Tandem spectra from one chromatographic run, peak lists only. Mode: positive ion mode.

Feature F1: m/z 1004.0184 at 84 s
above 25% of base peak | 943.990, 945.003
below 25% | 225.095, 301.101, 409.987, 462.067, 479.116, 551.160, 554.850, 611.284, 719.369, 943.862, 945.087, 945.981, 955.991

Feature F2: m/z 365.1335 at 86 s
above 25% of base peak | 365.131
below 25% | 314.091, 319.156, 323.083, 363.170

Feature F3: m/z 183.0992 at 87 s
above 25% of base peak | 123.048, 159.977, 177.988
below 25% | 93.056, 141.968, 155.080, 165.051, 166.101, 170.058

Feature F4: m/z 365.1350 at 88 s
above 25% of base peak | 179.017, 189.055, 205.099, 207.072, 214.074, 217.077, 233.096, 243.101, 265.214, 277.102, 323.092, 325.245, 341.248, 363.164

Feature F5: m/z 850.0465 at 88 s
above 25% of base peak | 808.000, 850.054
below 25% | 175.985, 180.887, 228.929, 234.965, 248.887, 248.918, 259.945, 388.968, 389.982, 431.948, 451.937, 527.028, 543.962, 544.954, 546.934, 563.954, 564.948, 683.890, 809.002, 809.041

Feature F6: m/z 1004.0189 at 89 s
above 25% of base peak | 943.967, 944.050, 944.138
below 25% | 185.076, 265.143, 319.973, 415.922, 528.638, 628.024, 675.016, 752.347, 881.944, 944.972, 945.024, 945.087, 946.729, 1002.021

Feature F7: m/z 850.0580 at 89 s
above 25% of base peak | 807.987, 808.995, 850.050
below 25% | 230.918, 247.926, 248.008, 265.016, 266.918, 391.924, 431.945, 441.001, 455.970, 500.989, 523.946, 543.990, 563.967, 563.999, 564.962, 625.957, 655.983, 675.988, 810.012

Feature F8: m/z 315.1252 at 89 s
above 25% of base peak | 149.064
below 25% | 121.102, 139.042, 150.059, 221.119, 298.164, 313.200

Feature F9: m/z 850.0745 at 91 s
above 25% of base peak | 807.999
below 25% | 227.924, 228.904, 245.938, 249.897, 299.918, 320.911, 339.942, 406.450, 425.969, 434.954, 436.929, 471.942, 543.963, 554.722, 563.967, 675.964, 695.994, 761.132, 809.014, 809.077, 817.061

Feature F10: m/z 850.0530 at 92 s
above 25% of base peak | 807.988
below 25% | 229.930, 234.995, 244.033, 248.910, 299.971, 313.237, 341.046, 344.940, 543.981, 544.019, 552.023, 561.245, 566.036, 627.982, 636.036, 675.966, 808.075, 808.959, 809.019, 809.099, 850.049

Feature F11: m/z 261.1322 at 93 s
above 25% of base peak | 261.130
below 25% | 86.095, 132.103, 173.079, 215.133, 217.052, 243.228, 245.089

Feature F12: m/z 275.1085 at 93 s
above 25% of base peak | 111.120, 217.107, 228.991, 240.145, 257.156, 258.132, 259.113, 273.133

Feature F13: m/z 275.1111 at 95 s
above 25% of base peak | 275.107
below 25% | 143.104, 187.075, 230.000, 230.135, 239.170, 249.049, 252.920, 257.259, 259.128, 273.131, 273.166

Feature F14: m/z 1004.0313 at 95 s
above 25% of base peak | 943.988, 944.062, 944.132
below 25% | 639.118, 651.188, 767.157, 789.974, 882.030, 943.821, 943.875, 944.965, 945.011, 945.098, 946.137, 999.652

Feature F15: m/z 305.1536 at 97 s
above 25% of base peak | 107.074, 137.056, 195.079, 245.076, 245.112, 246.117, 267.996, 268.163, 269.140, 281.909, 285.286
below 25% | 260.199

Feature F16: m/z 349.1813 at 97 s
above 25% of base peak | 185.078, 349.184
below 25% | 129.902, 208.091, 226.225, 275.115, 295.177, 307.197, 325.301, 327.170, 331.135, 333.296, 347.230, 347.290

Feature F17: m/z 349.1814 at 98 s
above 25% of base peak | 172.989, 175.113, 347.254, 349.185
below 25% | 95.088, 183.133, 185.080, 205.134, 311.664

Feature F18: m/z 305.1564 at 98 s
above 25% of base peak | 137.060, 305.160
below 25% | 108.039, 109.028, 143.106, 167.141, 227.140, 253.924, 256.879, 268.146, 270.919, 271.166, 283.093, 303.138

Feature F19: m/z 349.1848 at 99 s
above 25% of base peak | 349.184
below 25% | 187.087, 248.190, 309.057, 330.210, 331.094, 345.252, 347.135

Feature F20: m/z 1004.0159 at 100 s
above 25% of base peak | 943.996
below 25% | 361.964, 497.061, 506.997, 507.989, 513.229, 535.313, 563.943, 622.827, 630.250, 818.671, 897.164, 912.142, 921.995, 944.970, 945.034

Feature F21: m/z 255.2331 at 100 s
above 25% of base peak | 219.209, 237.218, 239.146, 255.235
below 25% | 111.086, 117.092, 126.132, 127.079, 129.101, 143.112, 149.144, 153.135, 171.172, 199.175, 208.136, 209.128, 213.173

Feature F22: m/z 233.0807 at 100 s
above 25% of base peak | 233.077
below 25% | 172.133, 210.008, 214.110, 217.104

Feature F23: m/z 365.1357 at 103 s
above 25% of base peak | 365.131
below 25% | 225.145, 241.093, 271.095, 277.152, 283.137, 301.105, 302.148, 303.222, 318.170, 319.226, 321.111, 321.199, 342.865, 347.113, 362.677, 363.162

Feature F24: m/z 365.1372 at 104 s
above 25% of base peak | 137.056, 182.989, 301.133, 303.144, 305.132, 319.116, 321.087, 347.190, 363.151, 363.206

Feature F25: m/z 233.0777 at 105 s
above 25% of base peak | 233.081
below 25% | 173.134, 193.124

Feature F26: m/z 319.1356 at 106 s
above 25% of base peak | 319.134
below 25% | 121.099, 183.137, 233.017, 233.189, 239.091, 259.115, 277.204

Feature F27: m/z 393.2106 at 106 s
above 25% of base peak | 393.215
below 25% | 82.943, 149.019, 274.154, 277.079, 290.071, 339.132, 347.182, 377.323, 391.200, 391.337

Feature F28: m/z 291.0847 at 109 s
above 25% of base peak | 123.047, 207.063, 289.086, 291.082
below 25% | 139.034, 140.038, 147.043, 163.035, 165.053, 189.059, 231.096, 249.071, 265.104, 274.165, 275.214, 288.355, 289.124

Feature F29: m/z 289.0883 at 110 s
above 25% of base peak | 289.086
below 25% | 80.950, 97.063, 123.048, 165.050, 169.055, 227.178, 255.189, 260.125, 270.120

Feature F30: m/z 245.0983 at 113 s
above 25% of base peak | 245.100
below 25% | 87.025, 143.108, 150.998, 175.145, 209.147, 240.934

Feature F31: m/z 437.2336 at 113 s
above 25% of base peak | 437.234
below 25% | 179.122, 216.157, 217.081, 231.060, 234.077, 286.022, 302.108, 318.055, 318.187, 321.091, 363.229, 397.179, 422.221, 435.131

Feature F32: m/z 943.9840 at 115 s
above 25% of base peak | 255.115, 277.016, 289.885, 475.015, 475.083, 490.089, 496.676, 502.143, 543.103, 583.097, 621.101, 790.008, 826.242, 872.241, 903.026, 934.456
below 25% | 557.210

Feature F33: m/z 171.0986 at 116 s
above 25% of base peak | 171.096
below 25% | 139.049, 148.012

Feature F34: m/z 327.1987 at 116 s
above 25% of base peak | 89.053, 132.074, 133.083, 177.111, 233.067, 239.059, 265.126, 281.159, 289.048, 324.231, 325.174
below 25% | 105.028, 221.126

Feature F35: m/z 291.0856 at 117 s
above 25% of base peak | 123.042, 139.036, 175.141, 179.067, 189.063, 249.074, 289.120
below 25% | 158.079, 165.053, 186.113, 188.070, 207.070, 217.142, 255.230

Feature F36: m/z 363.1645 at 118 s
above 25% of base peak | 303.146, 363.165
below 25% | 154.053, 164.081, 168.073, 181.048, 251.086, 270.117, 295.992, 299.123, 303.096, 305.157, 319.100, 319.141, 361.147, 361.227

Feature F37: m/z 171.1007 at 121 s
above 25% of base peak | 120.025, 138.995, 148.018, 148.969

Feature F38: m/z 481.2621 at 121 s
above 25% of base peak | 481.258
below 25% | 166.060, 185.079, 186.076, 189.058, 190.049, 199.025, 227.090, 243.014, 252.073, 282.097, 282.141, 299.114, 307.177, 317.109, 317.147, 361.170, 366.149, 421.273, 449.650, 475.535, 479.183

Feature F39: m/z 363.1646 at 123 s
above 25% of base peak | 112.116, 122.086, 168.074, 177.013, 181.047, 185.086, 211.090, 213.077, 227.017, 262.995, 281.158, 301.080, 305.136, 306.171, 319.141, 327.227, 344.134, 345.116, 347.173, 361.172, 361.221
below 25% | 305.219

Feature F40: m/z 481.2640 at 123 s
above 25% of base peak | 481.264
below 25% | 116.040, 139.038, 185.084, 191.037, 206.111, 209.031, 211.103, 255.089, 263.097, 283.145, 292.093, 297.103, 311.062, 319.112, 352.225, 436.984, 477.972, 479.533

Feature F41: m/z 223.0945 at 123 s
above 25% of base peak | 149.013, 159.968

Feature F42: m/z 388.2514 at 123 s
above 25% of base peak | 328.202, 348.679, 371.224
below 25% | 89.066, 103.040, 133.084, 134.099, 138.054, 175.101, 177.108, 240.156, 241.087, 241.111, 292.098, 327.197, 341.235, 360.084, 360.241, 372.232, 373.098, 386.208

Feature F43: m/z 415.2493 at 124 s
above 25% of base peak | 89.057, 103.077, 122.082, 133.089, 177.102, 179.081, 186.082, 195.123, 225.122, 241.005, 257.129, 265.156, 371.150, 371.228, 381.188, 413.192, 413.241
below 25% | 251.147, 279.146

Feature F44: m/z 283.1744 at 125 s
above 25% of base peak | 89.063, 133.084, 177.113, 195.112, 239.148
below 25% | 133.958, 135.076, 164.056, 171.123, 178.110, 185.132, 187.065, 209.122, 221.138, 238.091, 243.142, 243.234, 267.130

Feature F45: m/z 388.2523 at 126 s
above 25% of base peak | 371.224
below 25% | 89.057, 115.078, 133.085, 177.113, 190.030, 200.097, 239.096, 242.975, 251.138, 283.017, 327.195, 341.166, 346.141, 353.235, 369.149, 372.229

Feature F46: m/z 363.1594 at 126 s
above 25% of base peak | 363.165
below 25% | 110.040, 163.077, 167.072, 168.070, 181.050, 182.055, 193.061, 261.137, 271.082, 275.110, 279.118, 288.079, 294.965, 305.159, 306.169, 339.215, 344.162, 344.207, 347.164

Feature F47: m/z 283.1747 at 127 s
above 25% of base peak | 283.171
below 25% | 89.057, 121.102, 133.082, 177.107, 178.108, 195.117, 199.167, 223.106, 225.209, 239.140, 243.128, 243.233, 249.106, 255.024, 265.153, 266.155, 281.025

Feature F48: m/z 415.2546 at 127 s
above 25% of base peak | 133.086, 259.165
below 25% | 103.037, 117.089, 159.080, 177.114, 185.082, 221.136, 228.132, 251.070, 260.053, 262.065, 282.141, 283.162, 309.188, 321.114, 322.205, 339.062, 371.230, 381.166, 397.244, 413.266

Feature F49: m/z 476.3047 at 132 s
above 25% of base peak | 133.090, 157.049, 177.113, 185.084, 227.088, 459.275, 460.280
below 25% | 164.105, 174.102, 181.090, 194.057, 197.079, 223.138, 233.082, 236.067, 237.076, 251.085, 281.101, 304.046, 310.098, 341.119, 367.190

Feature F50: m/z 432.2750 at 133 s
above 25% of base peak | 415.253, 432.279
below 25% | 89.062, 98.977, 103.045, 133.079, 161.056, 177.107, 257.992, 265.157, 283.175, 305.049, 327.210, 328.209, 329.155, 371.227, 373.079, 373.227, 386.893, 416.211, 416.255, 429.164

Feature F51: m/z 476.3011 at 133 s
above 25% of base peak | 185.082, 459.282
below 25% | 89.061, 115.041, 130.086, 133.083, 135.093, 170.062, 177.110, 182.053, 183.027, 204.073, 207.058, 227.094, 251.091, 254.030, 281.091, 284.182, 299.107, 309.206, 415.054, 415.246

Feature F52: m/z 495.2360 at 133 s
above 25% of base peak | 185.079, 495.237
below 25% | 197.121, 264.134, 279.127, 299.113, 311.100, 317.092, 329.136, 337.107, 347.129, 348.133, 373.228, 375.201, 436.219, 449.115, 451.220, 455.111, 477.168, 493.172, 493.244

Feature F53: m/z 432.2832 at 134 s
above 25% of base peak | 415.251
below 25% | 103.038, 133.085, 169.025, 177.114, 181.092, 221.074, 235.142, 243.115, 315.186, 350.177, 409.097, 416.255

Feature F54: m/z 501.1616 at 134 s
above 25% of base peak | 97.031, 132.080, 133.085, 177.032, 177.110, 240.127, 251.085, 265.085, 271.092, 311.130, 327.136, 372.224, 476.156, 481.152, 486.124, 498.151, 498.232, 499.195, 499.228, 499.298
below 25% | 341.038, 365.129

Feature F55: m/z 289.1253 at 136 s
above 25% of base peak | 289.125
below 25% | 88.036, 104.073, 109.099, 129.096, 176.053, 179.071, 182.090, 185.076, 193.088, 204.125, 241.985, 242.072, 253.147, 253.207, 269.137

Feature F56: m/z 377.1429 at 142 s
above 25% of base peak | 377.142
below 25% | 101.060, 153.131, 164.095, 176.975, 193.052, 200.144, 223.067, 258.125, 277.099, 301.061, 301.128, 307.069, 311.190, 319.135, 320.124, 352.943, 355.188, 357.136, 371.270, 374.090, 375.205

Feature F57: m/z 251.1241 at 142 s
above 25% of base peak | 251.122
below 25% | 95.085, 123.043, 165.105, 185.142, 211.150, 220.928, 245.961

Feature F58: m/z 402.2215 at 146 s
above 25% of base peak | 133.082, 279.146, 367.187, 385.198, 386.207, 402.224
below 25% | 89.062, 103.037, 113.059, 147.056, 175.090, 177.107, 191.084, 205.055, 221.147, 243.095, 248.124, 297.151, 307.092, 314.180, 334.164, 400.145

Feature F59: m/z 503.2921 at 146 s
above 25% of base peak | 133.083, 177.104, 503.294
below 25% | 89.053, 175.090, 177.012, 192.063, 221.138, 239.146, 247.165, 265.158, 267.167, 283.140, 283.166, 295.095, 309.187, 327.195, 347.183, 370.048, 398.233, 459.270, 495.068

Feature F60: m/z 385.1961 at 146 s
above 25% of base peak | 103.035, 371.218, 385.197
below 25% | 89.060, 113.058, 119.066, 121.078, 172.092, 177.107, 181.079, 207.132, 221.128, 235.110, 269.147, 307.113, 323.082, 327.200, 339.192, 343.837, 366.237, 367.195, 383.204

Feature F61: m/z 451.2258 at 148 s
above 25% of base peak | 393.203, 394.210
below 25% | 121.035, 145.048, 195.093, 213.111, 217.094, 234.072, 259.120, 266.100, 266.173, 285.143, 288.147, 297.120, 301.067, 304.023, 305.153, 345.147, 363.141, 407.174, 421.094, 432.214

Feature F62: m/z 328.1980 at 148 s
above 25% of base peak | 107.048, 149.091, 311.161
below 25% | 89.058, 108.051, 110.027, 153.083, 175.034, 176.036, 177.051, 191.064, 195.118, 196.102, 197.095, 234.093, 249.103, 276.121, 277.209, 283.171, 304.287, 312.172, 323.014

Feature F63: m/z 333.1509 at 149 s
above 25% of base peak | 333.153
below 25% | 149.057, 149.075, 150.066, 153.091, 175.073, 182.111, 201.141, 205.026, 233.107, 235.211, 251.132, 253.043, 254.994, 257.225, 268.140, 277.155, 287.150, 299.150, 307.135, 315.090, 320.191

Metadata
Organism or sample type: Homo sapiens
Mass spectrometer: maXis
Study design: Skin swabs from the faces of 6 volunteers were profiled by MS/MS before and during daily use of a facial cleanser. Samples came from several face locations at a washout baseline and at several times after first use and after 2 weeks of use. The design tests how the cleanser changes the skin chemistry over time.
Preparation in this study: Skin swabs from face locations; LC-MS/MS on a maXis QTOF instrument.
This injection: treatment: Colgate facial cleanser; material: facial skin swab; time: day 1, 4 hours after first use
Project: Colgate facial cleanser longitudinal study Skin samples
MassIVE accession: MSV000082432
